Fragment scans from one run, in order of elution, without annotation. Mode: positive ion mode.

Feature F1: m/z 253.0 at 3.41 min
high [> 25 %]: 198.9 216.9 235.0 235.9 | mid [5–25 %]: 127.9 141.5 153.5 164.7 165.9 175.0 176.4 192.4 201.5 208.4 210.9 216.8 221.9 222.9

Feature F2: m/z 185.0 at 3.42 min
high [> 25 %]: 98.0 116.0 121.4 125.0 134.0 134.5 138.9 139.2 143.0 171.0 | mid [5–25 %]: 89.0 90.6 107.0 107.5 128.4 134.9 137.0 164.0

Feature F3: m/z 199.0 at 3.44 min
high [> 25 %]: 48.9 60.1 61.7 73.3 116.9 123.0 135.1 138.9 139.0 141.0 142.0 151.1 157.0 158.0 159.0 175.0 175.0 177.0

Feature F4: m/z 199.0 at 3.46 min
high [> 25 %]: 121.0 123.0 139.0 141.0 153.0 157.0 157.0 159.0 160.0 175.0 177.0 | mid [5–25 %]: 59.8 100.5 132.0 134.9 140.6 191.9 194.9

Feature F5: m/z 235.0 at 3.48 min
high [> 25 %]: 175.0 178.9 186.9 192.1 199.9 216.9 234.9 | mid [5–25 %]: 99.0 102.3 133.7 166.9 175.9 180.9 182.9 184.0 185.9 200.9 232.9

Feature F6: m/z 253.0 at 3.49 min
high [> 25 %]: 180.9 198.9 198.9 216.9 235.0 236.0 236.9 | mid [5–25 %]: 79.7 132.9 154.9 155.5 160.2 165.9 167.9 183.9 185.0 194.5 250.9

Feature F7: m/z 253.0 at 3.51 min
high [> 25 %]: 134.9 157.0 181.5 185.9 186.9 198.9 199.9 216.9 217.9 218.9 227.4 235.0 236.9 253.0 | mid [5–25 %]: 139.0 167.9 200.9 222.9

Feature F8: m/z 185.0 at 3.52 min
high [> 25 %]: 51.0 65.5 89.0 98.0 98.5 99.0 107.0 116.0 125.0 134.0 134.5 139.0 143.0 145.9 153.0 164.0 175.0 175.0

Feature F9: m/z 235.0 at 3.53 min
high [> 25 %]: 50.4 108.1 132.9 134.9 138.0 143.5 153.0 170.9 180.9 195.9 196.9 198.9 208.9 211.9 216.9 235.0 | mid [5–25 %]: 178.9 191.8

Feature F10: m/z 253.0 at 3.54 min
high [> 25 %]: 198.9 213.9 216.9 235.0 | mid [5–25 %]: 56.1 67.9 113.1 139.0 145.4 180.9 190.5 194.9 199.0 208.9 222.9 230.9 233.0 239.9

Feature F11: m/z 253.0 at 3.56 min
high [> 25 %]: 47.2 69.4 113.2 176.9 177.7 180.9 181.9 182.4 183.9 193.9 198.9 200.9 209.0 216.9 234.9 237.0 248.9 253.0

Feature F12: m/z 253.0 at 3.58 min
high [> 25 %]: 180.9 198.9 199.9 216.9 231.4 231.9 235.0 252.9 | mid [5–25 %]: 90.1 90.5 111.0 164.9 168.5 180.0 182.0 185.9 195.9 237.0

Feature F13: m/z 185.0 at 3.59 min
high [> 25 %]: 67.4 103.0 107.0 108.0 116.0 116.9 120.9 124.8 125.0 134.0 134.5 134.9 139.0 141.0 143.0 144.0 164.0 | mid [5–25 %]: 136.9

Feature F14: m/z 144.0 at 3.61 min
high [> 25 %]: 89.0 107.0 116.0 134.0 | mid [5–25 %]: 98.0 126.0 134.9

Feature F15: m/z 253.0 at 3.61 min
high [> 25 %]: 160.9 182.9 186.0 198.9 200.9 212.9 216.9 217.9 234.9 235.9 239.4 253.0 | mid [5–25 %]: 158.9 160.8 175.0 176.9 200.9 238.9

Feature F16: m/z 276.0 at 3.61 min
high [> 25 %]: 100.0 134.9 171.0 180.9 183.9 198.9 207.4 216.9 235.0 237.0 254.9 258.9 | mid [5–25 %]: 186.9 194.9 208.9 212.9 229.9 239.4

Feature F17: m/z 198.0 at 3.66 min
high [> 25 %]: 121.0 125.9 139.0 157.0 159.0 162.0 175.0 177.0 | mid [5–25 %]: 45.3 57.6 59.3 76.3 89.1 105.0 107.3 114.9 120.4 122.0

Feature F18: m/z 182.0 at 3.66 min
high [> 25 %]: 89.5 108.0 116.9 125.0 128.0 134.0 134.5 134.9 143.0 149.7 159.0 173.5 | mid [5–25 %]: 56.8 107.0 107.5 116.0 121.0 145.5

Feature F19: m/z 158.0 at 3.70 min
high [> 25 %]: 56.9 89.0 98.0 100.5 106.0 107.0 107.5 108.0 116.0 116.9 122.9 125.0 129.5 134.0 139.0 143.0 143.5 147.0

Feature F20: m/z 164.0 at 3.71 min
high [> 25 %]: 58.4 88.9 98.0 107.0 116.5 116.9 120.4 124.9 125.0 125.5 126.0 134.0 136.9 143.0 148.0 | mid [5–25 %]: 127.5 134.9 153.0

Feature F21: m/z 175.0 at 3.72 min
high [> 25 %]: 134.9 139.0 157.0 175.0 | mid [5–25 %]: 73.0 89.0 108.2 116.9 117.3 119.1 136.9 141.0 143.0 144.0 153.0 158.0 161.9 173.0

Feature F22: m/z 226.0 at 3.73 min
high [> 25 %]: 111.0 121.0 123.0 128.9 134.9 136.5 137.5 139.0 143.1 153.0 157.0 159.0 167.0 167.0 175.0 182.9 186.0 201.0

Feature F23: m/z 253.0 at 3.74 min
high [> 25 %]: 134.9 180.9 194.9 198.9 216.9 223.9 231.6 235.0 252.9 | mid [5–25 %]: 112.9 129.0 160.9 198.1 198.8 199.9 201.0 221.9 247.9

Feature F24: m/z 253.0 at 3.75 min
high [> 25 %]: 178.9 198.9 199.9 216.9 234.9 253.0 | mid [5–25 %]: 88.4 89.8 114.6 126.1 139.0 163.1 188.4 200.9 201.9 218.9 235.9 236.9

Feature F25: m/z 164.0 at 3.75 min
high [> 25 %]: 98.0 110.1 116.0 120.9 125.0 126.5 134.0 134.9 135.0 143.0 143.5 157.0 158.0 164.0 | mid [5–25 %]: 98.0 107.2 116.9 129.2

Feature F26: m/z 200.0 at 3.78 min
high [> 25 %]: 139.0 141.0 157.0 159.0 175.0 177.0 | mid [5–25 %]: 61.1 107.0 116.9 120.9 121.0 138.7 139.0 143.5 158.0 163.0 179.0 193.0

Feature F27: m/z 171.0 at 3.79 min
high [> 25 %]: 134.9 136.0 153.0 | mid [5–25 %]: 54.2 57.0 107.0 116.0 116.9 125.2 130.0 135.0 141.1

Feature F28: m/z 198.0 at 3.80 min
high [> 25 %]: 121.0 123.0 139.0 139.0 139.9 141.0 151.0 157.0 159.0 173.0 175.0 177.0 | mid [5–25 %]: 96.0 110.2 163.0 170.4 177.0 185.1

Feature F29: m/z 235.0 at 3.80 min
high [> 25 %]: 56.9 64.0 90.3 152.9 153.0 168.9 173.9 178.9 180.9 183.4 195.9 198.9 208.9 216.9 217.9 221.9 231.4 231.9

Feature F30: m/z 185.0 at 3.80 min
high [> 25 %]: 81.5 88.8 107.0 125.0 127.0 134.0 164.0 | mid [5–25 %]: 83.9 98.0 112.6 116.0 116.5 118.0 118.9 134.5 143.0 143.5 175.0

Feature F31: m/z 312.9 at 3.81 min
high [> 25 %]: 49.1 83.3 101.9 139.0 193.9 214.9 224.9 234.9 258.9 260.9 274.9 276.9 278.9 286.9 290.4 291.9 294.9 299.9

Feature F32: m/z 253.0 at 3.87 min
high [> 25 %]: 180.9 198.9 216.9 234.9 239.9 253.0 | mid [5–25 %]: 73.7 146.3 152.6 158.9 168.9 181.9 199.8 199.9 208.9 218.9 218.9 248.9

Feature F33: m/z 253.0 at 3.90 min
high [> 25 %]: 155.9 180.9 198.9 234.9 253.0 | mid [5–25 %]: 54.2 84.1 122.6 130.3 157.0 170.0 194.9 199.9 206.0 215.4 218.9 231.9 249.9

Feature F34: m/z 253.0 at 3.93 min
high [> 25 %]: 67.7 132.9 157.2 165.0 175.0 181.1 197.4 198.9 199.0 199.9 200.9 216.9 217.0 217.9 218.9 234.9 239.9 253.0

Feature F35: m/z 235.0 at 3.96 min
high [> 25 %]: 65.7 69.1 107.0 116.0 134.9 139.0 143.9 159.0 163.9 185.0 185.9 198.9 218.9 234.9 235.0 | mid [5–25 %]: 167.9 180.9 193.0

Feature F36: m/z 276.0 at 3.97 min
high [> 25 %]: 198.9 228.5 235.0 | mid [5–25 %]: 53.6 131.5 134.9 167.5 168.9 171.0 180.9 200.9 214.3 216.9 218.9 219.0 239.9 240.1 255.0

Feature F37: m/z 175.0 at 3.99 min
high [> 25 %]: 98.0 100.2 107.0 109.5 116.5 118.7 119.0 120.9 123.0 125.0 125.5 134.9 136.9 139.0 143.0 157.0 160.4 175.0

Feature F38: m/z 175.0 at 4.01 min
high [> 25 %]: 89.0 139.0 157.0 175.0 | mid [5–25 %]: 71.6 78.0 85.8 107.0 117.0 120.9 125.0 134.9 142.9 144.0 146.0 154.0 159.0 164.5

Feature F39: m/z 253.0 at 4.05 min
high [> 25 %]: 137.3 140.1 198.9 216.9 231.4 234.9 239.9 | mid [5–25 %]: 68.8 77.1 157.0 165.5 165.9 167.9 180.9 182.9 206.9 209.0 248.9

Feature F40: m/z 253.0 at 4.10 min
high [> 25 %]: 95.0 139.0 147.1 164.0 180.9 198.9 203.9 213.4 216.9 234.9 237.9 243.9 253.0 | mid [5–25 %]: 66.7 80.1 199.4 199.9 218.9

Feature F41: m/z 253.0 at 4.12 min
high [> 25 %]: 53.2 87.2 119.1 150.9 166.6 180.9 183.9 188.0 198.9 200.9 205.9 209.0 216.9 220.9 231.9 234.9 250.9 253.0

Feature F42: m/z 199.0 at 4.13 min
high [> 25 %]: 116.9 120.9 121.9 122.9 139.0 140.0 141.0 157.0 158.0 159.0 175.0 176.0 177.0 193.0 | mid [5–25 %]: 79.7 139.0 155.3 174.5

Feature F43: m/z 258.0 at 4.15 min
high [> 25 %]: 97.0 115.0 115.0 122.0 125.0 132.9 134.9 164.9 187.9 198.9 199.9 200.9 202.9 214.9 216.9 235.9 236.9 255.9

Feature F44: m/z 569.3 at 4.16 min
high [> 25 %]: 85.9 146.1 290.9 322.9 335.9 342.9 353.8 373.2 409.8 466.0 474.8 485.4 486.8 490.8 493.3 509.7 535.3 569.3

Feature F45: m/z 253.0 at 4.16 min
high [> 25 %]: 63.9 89.7 156.9 166.1 180.9 198.9 200.9 208.9 216.9 234.9 235.0 237.0 | mid [5–25 %]: 45.9 82.1 135.5 169.9 200.9 210.9

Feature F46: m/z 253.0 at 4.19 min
high [> 25 %]: 67.8 132.9 147.5 164.9 190.9 199.9 200.9 216.9 218.4 221.9 232.9 234.9 240.4 253.0 | mid [5–25 %]: 160.1 180.9 198.9 218.9

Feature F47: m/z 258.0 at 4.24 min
high [> 25 %]: 116.3 125.0 134.0 139.0 174.0 182.9 183.0 187.0 191.9 196.9 205.0 208.4 216.9 218.4 218.9 234.9 253.0 253.9

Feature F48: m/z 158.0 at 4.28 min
high [> 25 %]: 58.9 81.7 88.9 98.0 107.0 108.0 116.0 116.9 120.9 125.0 126.0 134.0 134.9 135.0 137.0 139.0 143.0 153.0

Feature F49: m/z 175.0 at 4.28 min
high [> 25 %]: 124.1 138.9 139.0 140.0 157.0 173.0 173.5 175.0 | mid [5–25 %]: 53.7 103.1 105.0 114.3 117.1 121.0 127.9 135.0 159.0 172.9

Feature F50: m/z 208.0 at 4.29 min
high [> 25 %]: 49.2 86.0 90.9 105.0 123.0 123.0 134.9 135.0 139.0 141.2 143.9 149.0 159.0 161.4 175.0 194.9 | mid [5–25 %]: 121.5 142.0

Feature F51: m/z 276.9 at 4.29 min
high [> 25 %]: 58.5 66.0 85.1 116.1 117.5 121.9 134.9 154.0 180.9 181.0 198.9 216.9 217.9 230.9 235.0 235.0 237.0 238.9

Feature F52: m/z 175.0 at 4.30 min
high [> 25 %]: 84.0 87.9 98.3 98.5 107.5 113.0 120.9 122.9 134.0 134.9 139.0 143.0 146.1 157.0 158.0 159.1 171.8 175.0

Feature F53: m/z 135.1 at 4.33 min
high [> 25 %]: 107.5

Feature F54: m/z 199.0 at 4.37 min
high [> 25 %]: 122.9 139.0 141.0 157.0 159.0 175.0 177.0 | mid [5–25 %]: 51.2 94.2 94.3 107.0 107.9 121.0 122.7 136.2 143.0 176.0 177.0

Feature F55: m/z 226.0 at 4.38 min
high [> 25 %]: 47.6 73.0 105.0 139.0 153.0 157.0 175.0 185.0 185.0 | mid [5–25 %]: 48.3 80.4 120.9 136.9 166.0 169.9 174.0

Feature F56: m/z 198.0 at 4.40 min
high [> 25 %]: 121.0 122.9 139.0 141.0 157.0 159.0 175.0 177.0 | mid [5–25 %]: 53.5 64.2 103.6 107.0 116.9 155.6 161.1 173.0 176.0 194.0

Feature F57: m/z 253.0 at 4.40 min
high [> 25 %]: 198.9 199.9 216.9 218.9 235.0 | mid [5–25 %]: 94.2 100.9 107.1 134.1 144.3 165.0 172.6 173.9 185.0 200.9 203.9 208.9 252.9

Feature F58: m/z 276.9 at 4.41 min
high [> 25 %]: 102.4 116.9 134.9 168.4 172.7 183.1 184.2 189.9 198.9 209.9 212.9 216.9 230.9 235.0 235.1 236.0 256.9 258.0

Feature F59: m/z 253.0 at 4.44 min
high [> 25 %]: 102.0 120.9 183.9 191.9 197.0 198.9 199.9 200.0 200.9 216.9 217.9 218.9 234.9 236.9 | mid [5–25 %]: 71.3 92.6 132.9 230.9

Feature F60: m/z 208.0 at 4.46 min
high [> 25 %]: 48.2 48.7 84.5 95.7 119.0 121.0 121.9 133.1 147.1 155.3 157.0 159.0 167.0 168.9 175.0 182.1 194.9 204.9

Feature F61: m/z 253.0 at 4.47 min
high [> 25 %]: 198.9 216.9 230.9 234.9 | mid [5–25 %]: 90.3 165.5 169.9 173.0 177.4 179.1 186.7 189.9 199.9 200.4 200.9 210.0 226.0 235.9

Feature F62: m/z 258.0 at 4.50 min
high [> 25 %]: 120.7 125.0 134.9 153.7 158.9 164.9 167.0 176.9 180.9 188.9 196.9 204.1 212.9 216.5 217.9 234.9 253.0 255.0

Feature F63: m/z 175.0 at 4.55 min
high [> 25 %]: 109.0 125.0 127.0 134.0 138.9 141.0 146.5 157.0 157.0 171.0 | mid [5–25 %]: 45.5 66.6 81.4 102.0 136.9 145.5 155.9 175.0

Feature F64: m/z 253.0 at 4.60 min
high [> 25 %]: 51.5 150.9 160.1 171.0 180.9 182.9 185.9 198.9 208.9 211.9 212.9 216.9 217.9 221.9 232.9 234.9 236.9 253.0

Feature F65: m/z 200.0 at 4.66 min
high [> 25 %]: 72.4 121.0 134.9 139.0 141.0 145.9 157.0 158.0 159.0 159.0 160.0 175.0 177.0 | mid [5–25 %]: 91.8 114.8 123.0 164.0 193.0

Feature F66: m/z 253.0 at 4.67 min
high [> 25 %]: 86.3 122.9 132.4 138.9 149.1 153.4 171.0 179.2 198.9 208.9 210.0 216.9 223.9 234.9 239.9 253.0 | mid [5–25 %]: 177.9 218.9

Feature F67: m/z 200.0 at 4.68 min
high [> 25 %]: 45.7 99.8 105.0 114.9 116.9 121.0 122.9 132.0 135.9 139.0 141.0 157.0 158.0 159.0 175.0 176.9 177.0 184.5

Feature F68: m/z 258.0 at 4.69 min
high [> 25 %]: 82.1 88.6 155.9 166.9 172.4 180.9 181.4 194.9 198.9 199.0 199.4 203.5 210.9 216.9 218.9 233.0 234.9 236.9

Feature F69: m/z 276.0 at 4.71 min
high [> 25 %]: 57.9 101.2 111.0 116.9 133.0 152.9 181.9 183.7 183.9 198.9 203.9 210.9 216.9 218.9 235.0 237.0 253.0 265.0

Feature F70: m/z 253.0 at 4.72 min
high [> 25 %]: 47.1 110.8 125.1 147.2 174.1 180.9 185.9 194.9 198.9 208.4 216.9 230.4 234.9 | mid [5–25 %]: 199.0 203.9 235.9 249.4 252.9

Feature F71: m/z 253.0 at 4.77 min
high [> 25 %]: 57.8 88.5 110.7 143.1 172.4 177.9 180.9 180.9 186.9 188.2 198.9 199.9 200.9 206.9 216.9 234.9 237.0 253.0

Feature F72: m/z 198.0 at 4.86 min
high [> 25 %]: 67.7 126.3 137.1 139.0 141.0 157.0 174.0 175.0 176.4 196.1 | mid [5–25 %]: 76.7 106.8 119.0 140.0 142.0 158.0 159.0 194.9

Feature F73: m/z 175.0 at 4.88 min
high [> 25 %]: 58.4 98.0 116.3 116.9 119.4 125.3 138.9 151.0 152.9 175.0 | mid [5–25 %]: 48.0 75.3 107.7 116.1 123.0 134.5 141.0 157.0

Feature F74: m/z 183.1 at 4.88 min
high [> 25 %]: 96.0 98.0 98.5 101.0 102.9 107.0 114.0 116.0 117.0 126.0 133.0 134.0 140.5 143.0 145.9 157.0 169.0 175.0

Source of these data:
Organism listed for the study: Actinomyces
Acquired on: maXis
Study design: Fractions of extracts from 39 marine-derived actinomycete bacterial strains were analysed by LC-MS for natural product discovery. Solvent blanks are interspersed between samples. No experimental comparison is designed.
Title: ICBG Stuffs Upload
Keywords: proteomics
Repository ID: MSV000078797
